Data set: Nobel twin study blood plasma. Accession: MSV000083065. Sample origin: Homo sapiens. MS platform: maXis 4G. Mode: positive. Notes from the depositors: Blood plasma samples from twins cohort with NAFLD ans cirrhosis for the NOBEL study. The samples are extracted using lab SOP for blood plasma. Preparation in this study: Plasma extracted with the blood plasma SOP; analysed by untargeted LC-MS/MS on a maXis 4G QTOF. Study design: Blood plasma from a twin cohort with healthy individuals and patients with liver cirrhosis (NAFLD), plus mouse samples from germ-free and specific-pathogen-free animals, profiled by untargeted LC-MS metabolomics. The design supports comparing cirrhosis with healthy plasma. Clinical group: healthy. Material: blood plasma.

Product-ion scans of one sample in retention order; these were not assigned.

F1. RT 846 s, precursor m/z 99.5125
mz 97.0093 intens 100, mz 88.0029 intens 36, mz 89.0008 intens 17, mz 92.9908 intens 11, mz 98.0122 intens 10, mz 78.9973 intens 7, mz 83.9954 intens 4

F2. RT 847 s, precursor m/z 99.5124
mz 88.0038 intens 100, mz 97.0094 intens 82, mz 98.0069 intens 62, mz 89.0019 intens 19, mz 92.9482 intens 12, mz 78.9978 intens 12, mz 80.9511 intens 9

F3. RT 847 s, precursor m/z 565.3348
mz 565.3378 intens 100, mz 310.3107 intens 24, mz 282.2832 intens 15, mz 281.2968 intens 4, mz 311.3175 intens 3, mz 261.1862 intens 2, mz 328.3575 intens 2, mz 183.0670 intens 2, mz 491.2377 intens 2, mz 327.3382 intens 2, mz 295.1518 intens 2, mz 169.8293 intens 2, mz 373.2821 intens 2, mz 133.0723 intens 2, mz 199.0591 intens 2, mz 283.1187 intens 2, mz 237.1542 intens 2, mz 538.2891 intens 2, mz 283.2831 intens 2, mz 195.0212 intens 2, mz 494.3519 intens 2, mz 121.1017 intens 2, mz 501.9835 intens 2, mz 493.1774 intens 2, mz 109.0826 intens 2, mz 195.1455 intens 2, mz 415.1898 intens 2, mz 184.0710 intens 1, mz 292.2385 intens 1, mz 309.3145 intens 1, mz 169.0160 intens 1, mz 182.0600 intens 1, mz 91.0519 intens 1, mz 124.0433 intens 1, mz 168.1116 intens 1, mz 209.0824 intens 1

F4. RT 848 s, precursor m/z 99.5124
mz 97.0090 intens 100, mz 88.0048 intens 61, mz 89.0030 intens 45, mz 98.0016 intens 22, mz 97.0871 intens 14, mz 83.9983 intens 8

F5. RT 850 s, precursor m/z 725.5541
mz 184.0726 intens 100, mz 725.5620 intens 44, mz 361.2761 intens 20, mz 542.4892 intens 19, mz 146.9825 intens 11, mz 666.4883 intens 10, mz 364.2600 intens 10, mz 86.0965 intens 8, mz 543.4981 intens 6, mz 185.0755 intens 5, mz 124.9998 intens 5, mz 337.2756 intens 5, mz 583.5176 intens 4, mz 584.5103 intens 4, mz 667.4741 intens 4

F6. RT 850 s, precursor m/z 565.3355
mz 565.3356 intens 100, mz 282.2796 intens 13, mz 310.3134 intens 6, mz 327.3370 intens 4, mz 281.2918 intens 4, mz 563.3175 intens 4, mz 283.2812 intens 3, mz 562.4712 intens 3, mz 331.1337 intens 3, mz 271.1119 intens 3, mz 123.0405 intens 2, mz 220.1568 intens 2, mz 123.1175 intens 2, mz 90.9756 intens 2, mz 399.1852 intens 2, mz 562.5325 intens 2, mz 351.9634 intens 2, mz 287.0777 intens 2, mz 175.0102 intens 2, mz 311.1798 intens 2, mz 311.3686 intens 2, mz 359.1604 intens 2, mz 562.2890 intens 2, mz 184.0768 intens 2, mz 547.4418 intens 2, mz 563.4103 intens 1, mz 111.0426 intens 1, mz 321.1729 intens 1, mz 377.2715 intens 1, mz 481.9678 intens 1, mz 137.0560 intens 1, mz 163.1047 intens 1, mz 215.0282 intens 1, mz 311.1488 intens 1, mz 299.3049 intens 1, mz 153.0529 intens 1

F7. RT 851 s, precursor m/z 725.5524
mz 184.0738 intens 100, mz 725.5576 intens 41, mz 361.2733 intens 25, mz 364.2612 intens 17, mz 542.4891 intens 14, mz 666.4839 intens 11, mz 543.4951 intens 10, mz 583.5105 intens 8, mz 86.0951 intens 8, mz 362.2793 intens 7, mz 125.0009 intens 5, mz 337.2764 intens 4

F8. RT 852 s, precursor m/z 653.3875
mz 653.3875 intens 100, mz 264.2692 intens 11, mz 265.2739 intens 10, mz 632.6395 intens 8, mz 633.6348 intens 4, mz 199.0533 intens 3, mz 541.2566 intens 3, mz 403.1943 intens 2, mz 215.1549 intens 2, mz 650.6536 intens 2, mz 309.3341 intens 2, mz 120.9675 intens 2, mz 311.9754 intens 2, mz 282.2838 intens 2, mz 169.1272 intens 2, mz 236.2469 intens 2, mz 616.6417 intens 2, mz 424.2323 intens 2, mz 447.2107 intens 2, mz 223.1029 intens 2, mz 448.8446 intens 2, mz 585.3649 intens 2, mz 190.9078 intens 2, mz 266.2690 intens 2, mz 437.1426 intens 2, mz 143.0840 intens 1, mz 202.0149 intens 1, mz 298.1011 intens 1, mz 332.0736 intens 1, mz 582.2947 intens 1, mz 607.3765 intens 1, mz 506.1385 intens 1, mz 611.2589 intens 1, mz 165.0565 intens 1, mz 269.1281 intens 1, mz 411.2022 intens 1

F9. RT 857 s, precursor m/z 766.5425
mz 184.0741 intens 100, mz 625.5220 intens 45, mz 626.5256 intens 20, mz 764.5447 intens 12, mz 341.2993 intens 9, mz 542.4964 intens 8, mz 105.0677 intens 7, mz 121.1084 intens 7, mz 722.0308 intens 7, mz 692.9424 intens 7, mz 181.0861 intens 6, mz 210.9990 intens 5, mz 627.5200 intens 5, mz 763.6281 intens 5, mz 763.5295 intens 5, mz 122.9920 intens 5, mz 761.0421 intens 5, mz 149.0215 intens 5, mz 282.0991 intens 5, mz 185.0912 intens 5, mz 766.5316 intens 5, mz 284.0628 intens 5, mz 115.0570 intens 4, mz 270.2292 intens 4, mz 283.1161 intens 4, mz 121.0656 intens 4, mz 180.9799 intens 4

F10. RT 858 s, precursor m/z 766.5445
mz 184.0734 intens 100, mz 625.5176 intens 20, mz 626.5272 intens 19, mz 725.5659 intens 8, mz 185.0764 intens 6, mz 86.0947 intens 6, mz 764.5214 intens 6, mz 708.5933 intens 5, mz 763.5249 intens 5, mz 763.5967 intens 4, mz 627.5275 intens 4

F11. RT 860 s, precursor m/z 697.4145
mz 184.0735 intens 100, mz 697.4143 intens 62, mz 124.9994 intens 8

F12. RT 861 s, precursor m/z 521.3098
mz 521.3079 intens 100, mz 475.3067 intens 5, mz 223.0665 intens 4, mz 519.3627 intens 4, mz 224.0746 intens 4, mz 225.0448 intens 4, mz 169.0923 intens 3, mz 179.0692 intens 3, mz 197.0466 intens 3, mz 299.0660 intens 3, mz 155.0322 intens 3, mz 132.9880 intens 3, mz 237.0838 intens 3, mz 245.1344 intens 3, mz 342.0966 intens 3, mz 134.9764 intens 3, mz 140.0675 intens 3, mz 123.0423 intens 2, mz 125.0597 intens 2, mz 257.9370 intens 2, mz 330.8564 intens 2, mz 183.0682 intens 2, mz 239.0747 intens 2, mz 314.7916 intens 2, mz 188.9120 intens 2, mz 297.0822 intens 2, mz 295.1862 intens 2, mz 296.1698 intens 2, mz 461.3894 intens 2, mz 474.8694 intens 2, mz 257.0984 intens 2, mz 279.1064 intens 2, mz 321.1299 intens 2, mz 325.8231 intens 2, mz 326.9754 intens 2, mz 369.2105 intens 2

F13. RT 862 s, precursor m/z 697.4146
mz 184.0735 intens 100, mz 697.4123 intens 61, mz 124.9990 intens 10, mz 86.0965 intens 5

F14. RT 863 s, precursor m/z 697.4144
mz 184.0736 intens 100, mz 697.4125 intens 55, mz 124.9996 intens 11, mz 86.0969 intens 4

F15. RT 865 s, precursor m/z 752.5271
mz 184.0736 intens 100, mz 361.2731 intens 20, mz 609.5253 intens 19, mz 752.5257 intens 15, mz 390.2755 intens 13, mz 610.5319 intens 13, mz 750.5453 intens 12, mz 146.9845 intens 9, mz 185.0744 intens 6, mz 362.2812 intens 6, mz 725.5485 intens 6, mz 364.2534 intens 5, mz 124.9987 intens 4, mz 86.0968 intens 4, mz 693.4467 intens 4, mz 157.0992 intens 4, mz 81.0675 intens 4

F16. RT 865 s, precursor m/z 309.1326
mz 309.1310 intens 100, mz 80.9478 intens 25, mz 280.0645 intens 17, mz 295.0992 intens 16, mz 191.9189 intens 16, mz 163.8242 intens 15, mz 307.1193 intens 14, mz 181.0932 intens 14, mz 82.9439 intens 14, mz 153.0550 intens 12, mz 282.8728 intens 12, mz 187.0774 intens 10, mz 252.0774 intens 10, mz 288.0368 intens 10, mz 197.1258 intens 10, mz 249.1631 intens 10, mz 175.1486 intens 9, mz 269.1290 intens 9, mz 137.0549 intens 8, mz 251.9320 intens 8, mz 282.0782 intens 8, mz 307.0884 intens 8, mz 281.0717 intens 8, mz 109.0657 intens 6, mz 144.0877 intens 6

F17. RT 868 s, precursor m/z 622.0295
mz 622.0302 intens 100, mz 236.2367 intens 23, mz 264.2681 intens 15, mz 604.6005 intens 11, mz 619.4217 intens 9, mz 540.0075 intens 9, mz 620.4032 intens 8, mz 270.9216 intens 7, mz 365.2609 intens 7, mz 190.9016 intens 7, mz 245.9322 intens 6, mz 123.0453 intens 6, mz 606.6028 intens 6, mz 347.9650 intens 6, mz 101.0698 intens 5, mz 262.2545 intens 5, mz 551.3251 intens 5, mz 105.0552 intens 5, mz 311.9563 intens 5, mz 191.0671 intens 5, mz 237.2387 intens 4, mz 213.0261 intens 4, mz 332.1951 intens 4, mz 289.0911 intens 4, mz 87.0572 intens 4, mz 247.9270 intens 4, mz 252.2714 intens 4, mz 373.2435 intens 4, mz 503.6836 intens 4, mz 224.9140 intens 4, mz 602.5795 intens 4, mz 193.0851 intens 4, mz 235.0593 intens 4, mz 269.9358 intens 4, mz 153.0497 intens 4, mz 238.2559 intens 4

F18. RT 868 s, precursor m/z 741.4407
mz 741.4393 intens 100, mz 184.0729 intens 64, mz 601.5166 intens 18, mz 602.5231 intens 10, mz 738.5211 intens 10, mz 120.9656 intens 7, mz 369.3480 intens 4, mz 260.1320 intens 4, mz 703.4706 intens 4, mz 375.1687 intens 4, mz 107.0902 intens 4, mz 584.5066 intens 3, mz 151.1097 intens 3, mz 308.2967 intens 3, mz 198.0933 intens 3, mz 419.1801 intens 3, mz 125.0235 intens 3, mz 575.5113 intens 3, mz 371.1552 intens 3, mz 739.5256 intens 3

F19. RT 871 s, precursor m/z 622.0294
mz 622.0327 intens 100, mz 619.4023 intens 23, mz 282.2785 intens 23, mz 236.2376 intens 12, mz 620.3826 intens 9, mz 558.0173 intens 8, mz 394.9738 intens 8, mz 605.6060 intens 7, mz 559.5340 intens 7, mz 619.4895 intens 7, mz 540.9989 intens 7, mz 251.0850 intens 7, mz 171.0604 intens 6, mz 476.9956 intens 6, mz 345.1462 intens 6, mz 300.3019 intens 5, mz 438.2172 intens 5, mz 261.1431 intens 5, mz 199.0607 intens 5, mz 539.9888 intens 5, mz 384.0594 intens 5, mz 487.2737 intens 5, mz 299.3074 intens 5, mz 136.0495 intens 4, mz 226.9455 intens 4, mz 267.9451 intens 4, mz 283.1227 intens 4, mz 199.0211 intens 4, mz 221.0790 intens 4, mz 229.9261 intens 4, mz 237.1140 intens 4, mz 179.0680 intens 4, mz 233.1115 intens 4, mz 472.2219 intens 4, mz 155.0174 intens 4, mz 118.9661 intens 4

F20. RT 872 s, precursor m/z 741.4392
mz 741.4392 intens 100, mz 601.5206 intens 44, mz 184.0727 intens 34, mz 602.5212 intens 14, mz 164.0084 intens 8, mz 599.5079 intens 8, mz 738.5079 intens 6, mz 739.3883 intens 5, mz 111.1210 intens 5, mz 603.5351 intens 5, mz 155.0755 intens 5, mz 119.0847 intens 4, mz 542.4874 intens 4, mz 739.5144 intens 4, mz 313.1653 intens 4, mz 463.2320 intens 3, mz 351.1547 intens 3, mz 83.0886 intens 3, mz 120.9648 intens 3, mz 315.1435 intens 3, mz 260.0872 intens 3, mz 605.4795 intens 3, mz 243.0710 intens 3, mz 185.0689 intens 3, mz 598.5225 intens 3, mz 77.0389 intens 3, mz 120.0925 intens 3, mz 622.8809 intens 3, mz 739.9343 intens 3, mz 157.0809 intens 2, mz 167.1458 intens 2, mz 462.1785 intens 2, mz 248.0700 intens 2, mz 336.0352 intens 2, mz 465.2223 intens 2, mz 575.4777 intens 2

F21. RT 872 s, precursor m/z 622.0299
mz 622.0291 intens 100, mz 619.3995 intens 18, mz 282.2800 intens 17, mz 290.9326 intens 14, mz 274.9311 intens 12, mz 604.5934 intens 9, mz 559.5095 intens 8, mz 619.2758 intens 8, mz 537.5352 intens 7, mz 221.0066 intens 6, mz 618.5871 intens 6, mz 184.0710 intens 6, mz 262.0797 intens 6, mz 349.1924 intens 6, mz 477.9931 intens 6, mz 558.0008 intens 6, mz 125.9896 intens 6, mz 307.1521 intens 6, mz 311.2875 intens 5, mz 84.0836 intens 5, mz 250.9680 intens 5, mz 377.1927 intens 5, mz 393.9609 intens 5, mz 540.0008 intens 5, mz 187.0983 intens 5, mz 351.1572 intens 5, mz 435.0464 intens 5, mz 619.6182 intens 5, mz 249.9951 intens 5, mz 354.2088 intens 5, mz 602.2154 intens 5, mz 264.2708 intens 5, mz 267.9461 intens 5, mz 283.2911 intens 5, mz 351.9695 intens 5, mz 619.4578 intens 5

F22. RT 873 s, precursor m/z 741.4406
mz 741.4384 intens 100, mz 184.0743 intens 36, mz 601.5168 intens 35, mz 120.9651 intens 9, mz 602.5284 intens 8, mz 739.5270 intens 7, mz 164.0091 intens 7, mz 247.2392 intens 7, mz 602.5029 intens 6, mz 282.2795 intens 6, mz 145.1035 intens 5, mz 599.5026 intens 5, mz 600.5136 intens 5, mz 121.0997 intens 4, mz 597.5273 intens 4, mz 337.9781 intens 4, mz 279.2677 intens 4, mz 375.1843 intens 4, mz 146.9779 intens 4, mz 419.2397 intens 4, mz 695.9843 intens 4, mz 97.1060 intens 4, mz 410.1889 intens 4, mz 605.4957 intens 4, mz 597.4865 intens 4, mz 287.1094 intens 4, mz 227.0937 intens 3, mz 203.1890 intens 3, mz 369.3407 intens 3, mz 542.4935 intens 3, mz 543.5059 intens 3, mz 287.1427 intens 3, mz 502.3422 intens 3, mz 149.1282 intens 3, mz 725.5386 intens 3, mz 188.9914 intens 3

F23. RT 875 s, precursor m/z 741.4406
mz 741.4388 intens 100, mz 184.0756 intens 63, mz 601.5174 intens 43, mz 602.5202 intens 12, mz 603.5367 intens 12, mz 81.0720 intens 10, mz 738.5096 intens 8, mz 703.4703 intens 8, mz 164.0074 intens 7, mz 282.2833 intens 6, mz 120.9671 intens 6, mz 739.5153 intens 5, mz 403.1867 intens 5, mz 725.5697 intens 5, mz 306.2760 intens 5, mz 123.0417 intens 5, mz 447.2206 intens 5, mz 176.9902 intens 5, mz 726.5721 intens 5, mz 123.1219 intens 4, mz 337.2842 intens 4, mz 463.2171 intens 4, mz 597.4974 intens 4, mz 185.0730 intens 4, mz 86.0957 intens 4, mz 623.4831 intens 4, mz 446.3785 intens 4, mz 244.0864 intens 4, mz 468.2796 intens 4, mz 370.3509 intens 4, mz 737.4339 intens 4, mz 155.0311 intens 4, mz 577.4760 intens 4, mz 243.0868 intens 3, mz 359.2552 intens 3, mz 507.2355 intens 3

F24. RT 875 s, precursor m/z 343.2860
mz 184.0745 intens 100, mz 264.2724 intens 29, mz 80.9460 intens 17, mz 236.2363 intens 15, mz 265.2751 intens 12, mz 281.0591 intens 10, mz 194.0768 intens 8, mz 326.0602 intens 8, mz 185.0681 intens 7, mz 116.9932 intens 7, mz 137.0556 intens 6, mz 309.1577 intens 6, mz 312.0432 intens 6, mz 266.0457 intens 6, mz 251.9118 intens 6, mz 313.0434 intens 6, mz 180.0104 intens 5, mz 191.0862 intens 5, mz 211.0916 intens 5, mz 86.0959 intens 5, mz 97.1020 intens 5, mz 124.9944 intens 5, mz 341.1616 intens 5, mz 259.9274 intens 5, mz 264.1962 intens 5, mz 253.1062 intens 5, mz 296.0477 intens 5, mz 310.0638 intens 5, mz 341.2746 intens 5, mz 267.0413 intens 4, mz 309.0508 intens 4, mz 139.1498 intens 4, mz 85.1023 intens 4, mz 310.1120 intens 4

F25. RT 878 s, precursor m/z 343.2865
mz 184.0752 intens 100, mz 327.0668 intens 59, mz 264.2710 intens 56, mz 80.9486 intens 42, mz 309.0563 intens 29, mz 124.9995 intens 28, mz 266.0400 intens 26, mz 265.2694 intens 18, mz 90.9814 intens 16, mz 256.2642 intens 15, mz 95.0865 intens 14, mz 222.0635 intens 14, mz 236.2398 intens 14, mz 218.9172 intens 11, mz 278.0379 intens 11, mz 188.1182 intens 11, mz 279.0616 intens 11, mz 313.0587 intens 11, mz 326.0714 intens 11, mz 227.0172 intens 11, mz 107.0851 intens 11, mz 250.1222 intens 11, mz 310.1154 intens 10, mz 268.0184 intens 10, mz 148.9326 intens 10, mz 160.0059 intens 10, mz 215.0226 intens 10, mz 184.0091 intens 9, mz 216.9262 intens 9, mz 267.0973 intens 9, mz 218.8970 intens 9, mz 282.0435 intens 9, mz 286.0577 intens 9, mz 295.0367 intens 9, mz 239.2379 intens 9, mz 267.0381 intens 9

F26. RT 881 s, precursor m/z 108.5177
mz 97.0105 intens 100, mz 106.0163 intens 45, mz 88.0057 intens 41, mz 78.9977 intens 19, mz 98.0140 intens 17, mz 93.9566 intens 14, mz 93.0027 intens 9, mz 107.0169 intens 7, mz 100.0111 intens 6, mz 91.9398 intens 6, mz 90.9336 intens 6, mz 84.9467 intens 5

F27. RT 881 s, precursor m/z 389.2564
mz 184.0718 intens 100, mz 371.2451 intens 51, mz 389.2517 intens 45, mz 250.8621 intens 22, mz 366.7275 intens 18, mz 200.8854 intens 18, mz 172.1155 intens 17, mz 380.7523 intens 17, mz 252.8558 intens 16, mz 286.8774 intens 16, mz 158.0027 intens 16, mz 236.9286 intens 16, mz 299.8715 intens 15, mz 256.0236 intens 15, mz 187.1531 intens 14, mz 271.8708 intens 14, mz 163.0074 intens 14, mz 264.2741 intens 14, mz 252.1249 intens 13, mz 342.8210 intens 13, mz 288.8853 intens 13, mz 300.1619 intens 13, mz 265.8761 intens 12, mz 268.8717 intens 12, mz 237.2393 intens 12, mz 251.2526 intens 12, mz 348.0086 intens 12, mz 381.2740 intens 12, mz 142.9958 intens 12, mz 79.0555 intens 11, mz 380.2579 intens 11, mz 387.2633 intens 11, mz 179.0394 intens 11, mz 212.0530 intens 11, mz 248.7873 intens 11, mz 306.1110 intens 11

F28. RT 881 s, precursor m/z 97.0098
mz 97.0097 intens 100, mz 88.0054 intens 23, mz 90.1029 intens 8, mz 78.9973 intens 3

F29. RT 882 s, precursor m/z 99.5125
mz 97.0098 intens 100, mz 88.0045 intens 61, mz 98.0074 intens 22, mz 89.0025 intens 13, mz 78.9992 intens 12

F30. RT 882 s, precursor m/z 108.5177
mz 97.0102 intens 100, mz 88.0042 intens 62, mz 98.0130 intens 38, mz 106.0156 intens 20, mz 78.9976 intens 19, mz 87.0042 intens 17, mz 96.0087 intens 15, mz 83.9962 intens 14, mz 89.0075 intens 12, mz 107.0139 intens 9, mz 82.9962 intens 8, mz 77.0006 intens 6, mz 77.9986 intens 5, mz 86.0071 intens 5, mz 93.0033 intens 5

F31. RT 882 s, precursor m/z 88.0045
mz 88.0043 intens 100, mz 78.9978 intens 40, mz 86.0078 intens 14, mz 83.9964 intens 14, mz 78.0001 intens 11, mz 85.9319 intens 6

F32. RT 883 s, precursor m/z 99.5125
mz 97.0100 intens 100, mz 88.0045 intens 73, mz 98.0068 intens 22, mz 78.9990 intens 19, mz 89.0025 intens 19, mz 83.9966 intens 4

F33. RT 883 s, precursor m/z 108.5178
mz 97.0100 intens 100, mz 87.0037 intens 51, mz 98.0117 intens 47, mz 88.0048 intens 45, mz 96.0098 intens 37, mz 106.0160 intens 29, mz 107.0177 intens 25, mz 89.0044 intens 20, mz 78.9991 intens 11, mz 83.9987 intens 11, mz 75.9453 intens 10, mz 90.0984 intens 7, mz 90.9503 intens 7, mz 104.0172 intens 7, mz 101.0130 intens 7, mz 77.9982 intens 6, mz 93.0069 intens 6, mz 99.0085 intens 6, mz 80.9395 intens 5, mz 98.9520 intens 5, mz 100.9566 intens 5, mz 105.9200 intens 4, mz 83.9290 intens 4

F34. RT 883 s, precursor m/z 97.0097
mz 87.0045 intens 100, mz 97.0099 intens 64, mz 88.0034 intens 32, mz 94.0120 intens 22, mz 80.9345 intens 8

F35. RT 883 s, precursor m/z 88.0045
mz 88.0037 intens 100, mz 84.0050 intens 43, mz 78.9995 intens 35, mz 77.9997 intens 15, mz 85.0085 intens 7, mz 76.9312 intens 6

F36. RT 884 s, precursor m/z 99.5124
mz 97.0096 intens 100, mz 88.0046 intens 60, mz 98.0071 intens 18, mz 89.0023 intens 13, mz 78.9991 intens 7, mz 96.0098 intens 6, mz 87.0046 intens 6

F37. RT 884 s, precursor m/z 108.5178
mz 96.0100 intens 100, mz 87.0037 intens 86, mz 97.0098 intens 24, mz 77.9994 intens 22, mz 88.0035 intens 22, mz 98.0149 intens 20, mz 107.0115 intens 10, mz 99.0103 intens 9, mz 78.9981 intens 6, mz 90.9013 intens 5, mz 85.0081 intens 5, mz 106.0361 intens 5, mz 105.0183 intens 4, mz 90.0027 intens 4

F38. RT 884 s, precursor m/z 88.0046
mz 88.0046 intens 100, mz 77.5012 intens 39, mz 86.0069 intens 33

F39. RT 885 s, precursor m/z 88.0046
mz 88.0054 intens 100, mz 86.0064 intens 91, mz 78.9995 intens 61, mz 77.9968 intens 41, mz 83.9896 intens 22, mz 85.0061 intens 19, mz 76.0189 intens 18

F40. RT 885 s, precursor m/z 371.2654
mz 371.2658 intens 100, mz 180.9584 intens 31, mz 258.0434 intens 23, mz 362.2581 intens 16, mz 162.9481 intens 14, mz 124.0861 intens 14, mz 264.2740 intens 13, mz 198.9733 intens 13, mz 118.9211 intens 11, mz 123.1150 intens 10, mz 265.2688 intens 10, mz 154.9386 intens 7, mz 268.8769 intens 7, mz 168.0994 intens 7, mz 351.3438 intens 7, mz 353.2594 intens 6, mz 265.1485 intens 6, mz 214.9173 intens 6, mz 200.0031 intens 6, mz 327.8639 intens 6, mz 362.7384 intens 6, mz 161.9910 intens 6, mz 347.8448 intens 6, mz 137.9139 intens 6, mz 211.0942 intens 6, mz 247.1341 intens 6, mz 301.9184 intens 6, mz 89.0629 intens 5, mz 184.0703 intens 5, mz 294.0057 intens 5, mz 124.1219 intens 5, mz 190.1239 intens 5, mz 266.8351 intens 5, mz 249.1436 intens 5
